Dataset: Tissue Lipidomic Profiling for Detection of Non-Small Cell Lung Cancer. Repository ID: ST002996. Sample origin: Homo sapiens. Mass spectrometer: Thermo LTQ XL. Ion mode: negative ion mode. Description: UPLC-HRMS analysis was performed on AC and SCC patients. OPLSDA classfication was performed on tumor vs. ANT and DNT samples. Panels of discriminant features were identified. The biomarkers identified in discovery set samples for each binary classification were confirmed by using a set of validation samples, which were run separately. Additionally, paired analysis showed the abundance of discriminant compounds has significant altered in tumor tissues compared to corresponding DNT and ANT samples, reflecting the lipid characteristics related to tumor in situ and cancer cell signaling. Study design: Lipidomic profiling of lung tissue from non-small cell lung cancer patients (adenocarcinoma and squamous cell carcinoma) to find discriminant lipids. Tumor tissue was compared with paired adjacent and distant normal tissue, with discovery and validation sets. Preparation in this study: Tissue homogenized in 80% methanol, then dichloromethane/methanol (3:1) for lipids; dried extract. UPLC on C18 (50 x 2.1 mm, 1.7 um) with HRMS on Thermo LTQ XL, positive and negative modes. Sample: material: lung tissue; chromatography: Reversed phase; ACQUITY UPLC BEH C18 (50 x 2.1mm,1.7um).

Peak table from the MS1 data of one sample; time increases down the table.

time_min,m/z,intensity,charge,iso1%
3.26,290.0689,4.1e5,-,-
3.26,134.8934,2.2e5,-,-
3.26,605.4067,2.0e5,-,-
3.26,180.8586,1.9e5,-,-
3.26,752.4882,1.8e5,-,-
3.26,620.3926,1.7e5,-,-
3.26,1012.6043,1.7e5,1,74
3.26,174.0299,1.5e5,-,-
3.26,334.2755,1.2e5,-,-
3.26,380.0866,1.1e5,-,-
3.26,159.9746,9.9e4,-,-
3.26,275.0401,8.4e4,-,-
3.26,212.0571,8.0e4,-,-
3.26,207.0406,7.9e4,-,-
3.26,278.0394,7.9e4,-,-
3.28,817.5442,3.5e5,-,-
3.28,101.0230,1.0e5,-,-
3.28,362.7146,8.7e4,-,-
3.28,202.0615,7.9e4,-,-
3.28,303.2331,6.5e4,-,-
3.30,862.5814,2.8e5,-,-
3.30,603.4306,2.1e5,1,50
3.30,791.5285,1.0e5,-,-
3.30,784.4831,8.1e4,-,-
3.30,444.3483,6.8e4,-,-
3.32,631.3580,1.3e5,-,-
3.32,198.0301,9.0e4,-,-
3.32,950.5367,8.9e4,-,-
3.32,136.0392,7.3e4,-,-
3.32,689.3996,6.1e4,-,-
3.33,665.4545,7.1e5,1,46
3.33,621.4644,6.4e5,1,41
3.33,348.2909,5.6e5,1,27
3.33,741.4715,2.1e5,1,53
3.33,715.1273,1.3e5,-,-
3.33,654.4495,1.1e5,-,-
3.33,593.4064,1.1e5,-,-
3.33,512.3749,8.6e4,-,-
3.33,144.0654,6.3e4,-,-
3.35,536.3724,4.6e5,1,33
3.35,567.3575,4.2e5,1,49
3.35,840.5409,2.1e5,1,55
3.35,790.5254,2.0e5,-,-
3.35,659.2936,1.9e5,-,-
3.35,863.5855,1.6e5,-,-
3.35,562.3878,1.3e5,-,-
3.35,289.0727,1.2e5,-,-
3.37,225.2217,1.9e5,-,-
3.37,866.5562,1.8e5,1,40
3.37,420.3122,1.5e5,-,-
3.37,918.5747,9.3e4,-,-
3.39,818.5556,7.4e5,1,55
3.39,746.4984,2.8e5,1,42
3.39,420.3489,2.1e5,1,40
3.39,548.3781,1.0e5,-,-
3.39,902.5790,7.1e4,-,-
3.39,951.5414,5.3e4,-,-
3.41,849.5139,7.3e4,-,-
3.41,729.4914,6.2e4,-,-
3.45,844.5709,5.2e5,1,53
3.45,774.5293,1.4e5,1,47
3.45,948.5357,9.2e4,-,-
3.45,271.2279,8.8e4,-,-
3.45,129.0544,8.0e4,-,-
3.47,404.3171,7.8e5,1,28
3.47,858.5509,4.2e5,1,54
3.47,756.5182,3.9e5,1,39
3.47,671.3897,2.2e5,1,42
3.47,753.4922,6.8e4,-,-
3.47,724.9105,5.3e4,-,-
3.47,145.0032,5.3e4,-,-
3.49,860.5660,4.8e5,1,43
3.49,362.3067,3.8e5,1,24
3.49,894.5432,1.2e5,-,-
3.49,668.4652,9.4e4,-,-
3.49,226.9780,8.9e4,-,-
3.49,146.0447,5.9e4,-,-
3.51,673.4051,4.6e5,1,46
3.51,432.3610,2.0e5,-,-
3.51,877.5455,1.2e5,-,-
3.51,874.5491,6.9e4,-,-
3.51,894.5875,5.8e4,-,-
3.53,816.5402,6.8e5,-,-
3.53,410.2735,3.1e5,-,-
3.53,691.5041,1.9e5,1,45
3.53,808.5368,1.1e5,-,-
3.53,170.0714,8.9e4,-,-
3.53,222.0415,8.4e4,-,-
3.53,994.5940,6.6e4,-,-
3.53,208.0258,5.7e4,-,-
3.55,893.5400,2.5e5,-,-
3.55,884.5668,1.8e5,1,47
3.55,875.5281,1.3e5,1,53
3.55,889.5095,1.2e5,-,-
3.55,856.5355,8.2e4,-,-
3.55,850.5222,7.5e4,-,-
3.55,677.3456,7.3e4,-,-
3.55,479.3562,6.1e4,-,-
3.56,842.5561,7.2e5,1,49
3.56,791.4881,5.1e5,1,60
3.56,887.5852,8.0e4,-,-
3.56,250.0444,6.1e4,-,-
3.58,767.4876,8.6e5,1,52
3.58,917.5405,4.6e5,1,45
3.58,435.3593,2.2e5,-,-
3.58,1139.6697,9.8e4,1,54
3.58,317.0503,5.9e4,-,-
3.60,899.5307,2.0e5,1,57
3.60,474.3624,1.8e5,1,42
3.60,694.4672,1.4e5,-,-
3.60,800.5082,1.0e5,-,-
3.60,436.3437,1.0e5,-,-
3.60,773.5180,9.7e4,-,-
3.60,197.0823,6.1e4,-,-
3.60,882.5515,5.5e4,-,-
3.64,841.5036,8.2e5,1,52
3.64,717.5197,4.0e5,1,43
3.64,461.3753,2.3e5,1,39
3.64,902.5447,1.1e5,-,-
3.64,873.5140,8.5e4,-,-
3.64,411.2772,8.3e4,-,-
3.66,824.5081,7.9e4,-,-
3.66,915.5243,5.2e4,-,-
3.68,868.5719,3.5e5,1,51
3.68,646.3773,1.7e5,-,-
3.68,380.3079,7.1e4,-,-
3.68,367.2644,6.6e4,-,-
3.68,210.0777,6.5e4,-,-
3.68,267.2692,6.1e4,-,-
3.68,180.9723,6.1e4,-,-
3.68,171.0554,5.7e4,-,-
3.69,730.5037,3.9e5,1,47
3.69,763.5125,1.2e5,-,-
3.69,826.5243,1.0e5,-,-
3.69,436.2892,8.0e4,-,-
3.69,636.4616,7.6e4,-,-
3.69,219.0407,5.6e4,-,-
3.69,124.0391,5.4e4,-,-
3.71,546.3930,1.5e5,1,27
3.71,714.5084,1.3e5,-,-
3.71,520.3772,1.1e5,-,-
3.71,789.5279,8.6e4,-,-
3.71,885.4904,6.1e4,-,-
3.71,221.0822,6.1e4,-,-
3.73,1165.6860,1.0e5,1,63
3.73,792.5400,9.2e4,-,-
3.73,236.0285,8.5e4,-,-
3.73,1159.6201,6.7e4,1,89
3.77,362.3068,2.7e5,1,28
3.77,717.4723,2.1e5,1,58
3.77,668.4651,7.8e4,-,-
3.77,178.8579,7.3e4,-,-
3.77,206.0464,7.3e4,-,-
3.77,197.9624,6.6e4,-,-
3.77,153.0294,6.5e4,-,-
3.77,281.2486,6.2e4,-,-
3.77,728.4486,6.2e4,-,-
3.77,824.5448,6.1e4,-,-
3.77,828.5386,5.9e4,-,-
3.77,191.0353,5.2e4,-,-
3.78,608.3925,8.5e5,1,37
3.78,754.5034,7.7e5,1,49
3.78,239.2375,4.7e5,1,17
3.78,581.3731,2.7e5,-,-
3.78,712.4923,1.5e5,1,41
3.78,673.3092,1.4e5,-,-
3.78,800.5428,6.2e4,-,-
3.78,852.5774,5.6e4,-,-
3.78,313.2386,5.4e4,-,-
3.78,208.0510,5.2e4,-,-
3.80,434.3277,6.1e5,1,30
3.80,780.5193,5.7e5,1,51
3.80,701.4002,2.8e5,1,45
3.80,736.4925,2.7e5,1,48
3.80,739.5119,2.6e5,-,-
3.80,788.5241,1.4e5,-,-
3.80,171.1017,5.8e4,-,-
3.80,650.4030,5.5e4,-,-
3.84,836.5663,2.9e5,1,43
3.84,550.3885,1.1e5,-,-
3.84,158.0713,8.1e4,-,-
3.84,303.2330,6.0e4,-,-
3.84,735.5060,5.6e4,-,-
3.84,888.5958,5.4e4,-,-
3.86,685.4055,7.1e5,1,47
3.86,381.3374,2.4e5,1,35
3.86,355.3219,2.1e5,-,-
3.86,820.5700,1.8e5,1,47
3.86,634.4084,1.1e5,-,-
3.86,112.9811,9.3e4,-,-
3.88,762.5089,2.9e5,-,-
3.88,112.9883,6.4e4,-,-
3.88,141.0446,6.1e4,-,-
3.88,149.0233,6.0e4,-,-
3.88,903.5546,5.7e4,-,-
3.88,741.5264,5.4e4,-,-
3.90,376.3223,8.2e4,-,-
3.90,532.1772,6.1e4,-,-
3.90,163.0027,5.7e4,-,-
3.92,117.0193,8.4e4,-,-
